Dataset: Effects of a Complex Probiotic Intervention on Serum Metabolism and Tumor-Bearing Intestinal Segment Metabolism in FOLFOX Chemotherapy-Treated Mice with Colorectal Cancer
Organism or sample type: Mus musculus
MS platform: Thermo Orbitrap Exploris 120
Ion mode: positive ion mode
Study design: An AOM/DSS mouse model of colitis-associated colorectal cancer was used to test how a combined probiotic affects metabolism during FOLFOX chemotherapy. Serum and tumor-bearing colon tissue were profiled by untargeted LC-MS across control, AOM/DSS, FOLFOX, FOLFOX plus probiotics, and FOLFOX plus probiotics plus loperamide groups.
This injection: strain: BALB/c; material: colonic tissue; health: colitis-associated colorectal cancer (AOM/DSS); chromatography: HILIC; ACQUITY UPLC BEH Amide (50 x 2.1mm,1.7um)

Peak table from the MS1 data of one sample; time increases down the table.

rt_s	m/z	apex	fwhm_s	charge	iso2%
257	314.121	8.4e5	6	-	-
257	690.354	5.2e5	3	1	-
257	262.140	4.1e5	8	-	-
257	249.072	3.6e5	4	-	-
257	345.680	3.4e5	4	-	-
257	261.144	3.2e5	10	-	-
257	140.093	3.1e5	8	-	-
257	146.165	2.9e5	20	-	-
258	276.155	2.6e6	4	1	-
258	428.037	1.9e6	5	1	-
258	122.081	8.9e5	32	-	-
258	110.071	7.4e5	23	-	-
258	208.118	6.8e5	48	-	-
258	347.193	4.8e5	3	-	-
258	223.075	4.3e5	16	-	-
258	450.019	3.9e5	4	-	-
258	234.087	3.6e5	3	-	-
258	246.181	2.9e5	5	-	-
258	253.118	2.8e5	8	-	-
258	263.087	9.0e5	7	1	-
258	255.134	8.9e5	6	1	-
259	219.134	4.7e5	7	-	-
259	200.953	4.3e5	5	-	-
259	480.280	2.7e5	3	-	-
260	431.236	2.8e6	4	1	-
260	204.134	1.3e6	7	1	-
260	574.809	1.2e6	4	2	-
260	225.123	9.6e5	6	1	-
260	219.005	7.7e5	4	-	-
260	313.029	5.1e5	5	-	-
260	266.160	4.4e5	12	-	-
260	346.055	4.4e5	6	-	-
260	248.078	3.9e5	6	-	-
260	497.283	3.6e5	10	1	-
260	273.037	3.2e5	6	-	-
260	539.290	5.2e5	4	2	-
260	530.773	4.0e5	3	2	-
260	332.193	3.7e5	8	-	-
260	264.144	3.1e5	5	-	-
261	364.065	2.6e6	6	1	-
261	249.145	7.5e5	6	-	-
261	388.219	4.6e5	4	-	-
262	223.082	1.4e6	7	1	-
262	386.047	6.0e5	6	-	-
262	313.112	4.5e5	6	-	-
262	473.272	2.7e5	5	-	-
263	262.176	1.6e6	3	1	-
263	261.156	6.7e5	4	-	-
263	756.870	3.1e5	3	2	-
263	433.204	4.3e5	3	-	-
264	213.626	7.2e5	9	2	-
264	449.077	6.5e5	5	1	-
264	457.252	5.9e5	5	1	-
264	690.597	2.7e5	3	-	-
265	399.145	5.6e5	6	1	-
265	271.152	3.1e6	3	2	-
265	283.019	3.0e6	5	1	-
265	170.058	1.7e6	8	1	-
265	243.026	1.1e6	8	1	-
265	205.118	7.1e5	4	-	-
265	305.001	5.8e5	8	-	-
265	543.049	5.4e5	3	-	-
265	541.298	4.7e5	4	1	-
265	320.975	4.7e5	8	-	-
266	261.037	1.4e6	8	1	-
266	278.063	9.9e5	4	-	-
266	521.067	8.6e5	3	1	-
266	225.016	8.5e5	4	-	-
266	419.225	7.2e5	4	1	-
266	298.993	6.4e5	4	-	-
266	718.379	4.7e5	2	3	-
266	489.231	4.5e5	3	2	-
266	207.005	3.6e5	4	-	-
266	127.039	3.6e5	4	-	-
266	402.979	3.5e5	4	-	-
267	664.172	3.7e5	3	1	-
267	293.098	1.2e6	10	1	-
267	235.092	9.0e5	12	1	-
267	346.690	2.9e5	5	2	-
268	235.071	1.6e6	5	1	-
268	402.056	1.4e6	6	1	-
268	584.133	6.4e5	2	-	-
268	424.038	4.3e5	6	-	-
268	156.042	3.9e5	8	-	-
268	312.192	3.8e5	6	-	-
268	314.668	3.2e5	3	-	-
269	572.833	5.5e5	3	2	-
269	244.165	4.9e5	8	1	-
269	233.149	2.2e6	3	1	-
269	433.216	3.5e5	5	-	-
269	517.742	2.8e5	3	-	-
269	426.246	2.6e5	13	-	-
270	389.132	2.0e6	5	1	-
270	338.076	1.5e6	4	1	-
270	543.075	4.4e5	5	-	-
270	387.089	4.0e5	10	-	-
270	530.151	3.9e5	5	-	-
271	375.098	9.6e5	5	1	-
271	302.164	8.9e5	4	2	-
271	187.144	7.6e5	5	1	-
272	424.064	2.1e6	5	1	-
272	305.027	1.7e6	7	1	-
272	164.008	1.7e6	7	-	-
272	220.003	7.6e5	7	-	-
272	304.161	6.0e5	5	-	-
272	446.046	5.9e5	5	-	-
272	565.084	5.7e5	5	-	-
272	179.982	4.0e5	7	-	-
272	565.603	2.9e5	3	-	-
272	605.309	1.2e6	3	2	-
272	388.160	1.0e6	10	1	-
272	868.091	3.7e5	3	-	-
272	867.891	3.5e5	3	-	-
272	868.291	3.3e5	3	-	-
272	410.725	2.9e5	5	-	-
272	422.978	2.8e5	7	-	-
273	350.066	3.0e6	5	1	-
273	368.077	4.7e5	5	-	-
273	1018.975	2.9e5	3	-	-
273	580.991	2.8e5	3	3	-
273	1019.119	2.6e5	4	-	-
273	556.137	2.6e5	3	-	-
274	464.081	2.1e6	3	1	-
274	465.785	4.4e5	3	2	-
274	307.083	3.8e5	3	-	-
274	392.114	3.6e5	5	-	-
274	363.176	2.8e5	5	-	-
274	173.128	2.8e5	6	-	-
274	754.178	6.9e5	3	-	-
274	635.141	6.6e5	3	-	-
274	174.112	3.9e5	11	-	-
274	669.079	3.3e5	3	-	-
274	600.224	3.2e5	3	-	-
274	179.118	2.7e5	53	-	-
274	1019.405	2.7e5	4	-	-
275	681.382	6.2e5	3	-	-
275	433.561	3.6e5	3	3	-
275	353.207	3.3e5	7	-	-
275	457.761	3.1e5	3	-	-
275	272.064	2.7e5	5	-	-
275	389.105	2.6e5	11	-	-
276	671.378	9.9e5	2	-	-
276	463.921	9.8e5	3	-	-
276	521.987	6.3e5	3	-	-
276	415.135	5.6e5	6	-	-
276	325.092	2.0e6	6	1	-
276	234.087	6.1e5	3	-	-
276	466.112	2.8e5	3	-	-
277	125.000	1.5e6	7	-	-
277	455.155	1.0e6	5	-	-
277	572.843	3.4e5	3	-	-
277	465.026	2.6e5	5	-	-
278	286.087	2.7e6	11	-	-
278	222.029	2.7e6	9	-	-
278	394.087	2.0e6	4	1	-
278	347.074	1.4e6	6	-	-
278	524.958	1.1e6	4	-	-
278	98.985	1.0e6	7	-	-
278	389.120	8.7e5	6	-	-
278	86.096	8.7e5	9	-	-
278	577.153	5.9e5	4	-	-
278	539.289	5.7e5	2	-	-
278	385.059	3.7e5	6	-	-
278	550.205	3.6e5	5	-	-
278	198.088	2.6e5	9	-	-
278	796.226	2.6e5	5	-	-
278	427.108	1.6e6	5	1	-
278	618.354	9.1e5	4	3	-
278	304.032	8.0e5	11	-	-
278	304.097	5.7e5	9	-	-
278	204.147	4.1e5	18	-	-
278	531.136	3.8e5	5	-	-
278	405.095	3.7e5	5	-	-
278	503.071	3.6e5	6	-	-
279	366.053	5.4e5	10	-	-
280	184.090	2.0e6	3	-	-
280	263.053	1.9e6	8	-	-
280	342.017	1.4e6	10	-	-
280	487.099	1.3e6	7	-	-
280	264.055	6.6e5	11	-	-
280	585.071	4.1e5	7	-	-
280	287.090	2.8e5	10	-	-
280	902.431	2.7e5	3	-	-
280	587.038	2.6e5	5	-	-
280	264.047	1.5e6	11	-	-
280	582.805	8.3e5	3	-	-
280	352.064	4.8e5	12	-	-
280	507.072	3.6e5	7	-	-
281	345.078	1.1e6	5	-	-
281	655.936	8.7e5	3	-	-
281	443.965	3.5e5	10	-	-
281	656.222	3.1e5	5	-	-
281	499.974	3.0e5	10	-	-
281	243.151	3.0e5	49	-	-
282	363.999	4.4e5	9	-	-
282	341.988	3.0e5	12	-	-
282	551.302	9.7e5	3	2	-
282	188.115	8.2e5	2	-	-
282	427.094	3.1e5	12	-	-
283	437.261	2.6e6	3	2	-
283	340.028	1.7e6	13	-	-
283	868.033	3.9e5	3	-	-
284	478.769	1.5e6	5	2	-
284	323.697	8.5e5	3	-	-
284	326.014	5.9e5	12	-	-
284	442.747	4.0e5	3	-	-
284	293.098	6.7e5	7	1	-
284	550.333	3.6e5	5	-	-
284	384.539	2.8e5	3	3	-
285	316.690	6.7e5	3	2	-
286	451.240	9.5e5	7	3	-
286	701.723	6.9e5	2	-	-
286	908.109	3.1e5	3	-	-
286	300.683	9.3e5	3	2	-
286	590.825	6.1e5	2	2	-
286	673.299	5.8e5	3	2	-
286	664.786	4.6e5	3	2	-
287	480.777	1.3e6	3	2	-
287	692.378	6.2e5	3	-	-
288	662.694	1.0e6	3	3	-
288	358.185	6.8e5	5	-	-
288	116.070	2.0e6	34	1	-
288	147.076	1.6e6	31	-	-
288	295.078	3.3e5	6	-	-
288	115.086	3.3e5	33	-	-
288	346.009	2.7e5	8	-	-
289	328.695	2.6e6	4	2	-
289	197.101	8.3e5	9	1	-
290	546.806	1.4e6	3	2	-
290	152.070	5.3e5	43	-	-
290	114.066	2.3e6	9	-	-
290	364.873	5.1e5	3	3	-
290	130.097	2.9e5	14	-	-
290	465.293	2.8e5	3	-	-
290	205.154	2.8e5	15	-	-
291	189.134	2.7e6	18	1	9
291	176.116	2.2e6	12	1	-
291	133.097	1.2e6	22	1	-
291	157.108	3.9e5	10	-	-
291	174.124	3.8e5	4	-	-
292	130.086	2.2e6	11	1	-
292	301.152	2.1e6	3	1	-
292	561.285	5.4e5	4	2	-
292	305.186	4.3e5	28	3	-
292	309.165	4.2e5	20	-	-
292	169.094	3.7e5	10	-	-
292	84.081	7.9e5	14	-	-
292	364.203	7.9e5	3	2	-
293	325.160	6.1e5	6	1	-
293	175.105	4.7e5	10	1	-
294	550.962	3.2e5	3	3	-
294	185.115	6.9e5	9	2	-
294	272.171	3.4e5	8	-	-
294	751.072	3.1e5	3	3	-
295	110.071	5.6e5	31	-	-
295	666.837	3.0e5	4	2	-
295	422.234	2.7e5	5	2	-
296	514.292	6.3e5	4	2	-
296	434.741	3.9e5	4	2	-
296	457.913	3.8e5	3	3	-
296	491.762	5.4e5	3	2	-
297	280.661	2.7e5	3	-	-
298	385.716	3.8e5	3	2	-
298	427.733	2.8e5	4	2	-
298	161.128	2.3e6	5	1	-
298	260.148	5.6e5	3	2	-
298	230.634	3.7e5	4	-	-
298	341.218	3.1e5	11	-	-
298	484.754	3.1e5	3	2	-
299	233.642	6.1e5	5	2	-
300	273.653	2.6e6	3	2	-
301	422.748	2.6e5	3	2	-
302	175.143	2.1e6	8	1	-
302	214.647	1.3e6	4	2	-
302	298.187	3.8e5	12	-	-
302	106.086	3.1e5	37	-	-
302	428.287	2.7e5	4	-	-
302	193.132	2.7e5	5	-	-
302	179.128	2.8e5	5	-	-
303	615.350	3.1e5	3	2	-
303	734.742	2.7e5	3	3	-
304	208.155	3.5e5	12	-	-
304	323.205	3.5e5	4	2	-
304	166.086	2.8e5	43	-	-
304	705.392	2.8e5	3	3	-
304	243.158	5.0e5	4	2	-
304	186.123	2.8e5	9	-	-
306	151.061	3.7e5	45	-	-
306	259.176	3.1e5	5	2	-
306	369.249	1.8e6	5	1	-
306	215.655	2.7e5	3	-	-
307	188.176	2.7e6	34	1	-
307	262.907	3.4e5	23	-	-
308	251.166	5.9e5	6	2	-
309	114.066	2.8e6	48	-	-
309	74.060	4.7e5	34	-	-
309	226.180	3.5e5	35	-	-
309	279.677	2.9e5	6	2	-
309	308.188	2.7e5	5	2	-
309	122.081	1.2e6	40	-	-
309	148.060	7.9e5	31	-	-
309	118.086	7.7e5	42	-	-
309	157.080	7.3e5	32	-	-
309	228.196	5.4e5	33	1	-
309	276.196	5.0e5	23	1	-
309	130.050	4.8e5	33	-	-
309	302.244	3.5e5	6	1	-
309	278.880	3.1e5	34	-	-
309	288.253	3.0e5	51	1	-
309	154.074	2.9e5	31	-	-
309	271.674	2.7e5	5	2	-
310	104.070	5.5e5	37	-	-
311	300.891	2.7e5	19	-	-
312	616.177	5.9e5	11	1	9
312	158.922	4.4e5	30	-	-
312	125.107	2.8e5	38	-	-
313	142.948	7.1e5	29	-	-
313	97.076	1.4e6	33	1	-
313	164.930	3.1e5	24	-	-
314	120.081	4.4e5	27	1	-
314	180.904	2.8e5	24	-	-
314	159.168	2.7e5	42	-	-
314	165.138	2.7e5	16	-	-
315	144.982	1.3e6	47	1	-
315	72.081	5.6e5	49	-	-
315	111.091	3.6e5	36	-	-
315	137.107	2.8e5	24	-	-
316	220.925	3.9e5	17	-	-
317	158.165	3.3e6	43	-	-
319	146.980	6.4e5	53	1	-
320	89.107	4.0e5	44	-	-
320	146.165	4.4e5	21	1	-
326	130.159	9.3e5	14	1	-
338	74.096	1.8e6	15	-	-
342	74.096	2.3e6	2	-	-
349	104.107	8.1e5	7	-	-
350	107.967	1.3e6	33	-	-
350	102.128	5.7e5	25	-	-
354	102.128	1.4e6	4	-	-
354	114.066	1.3e6	4	-	-
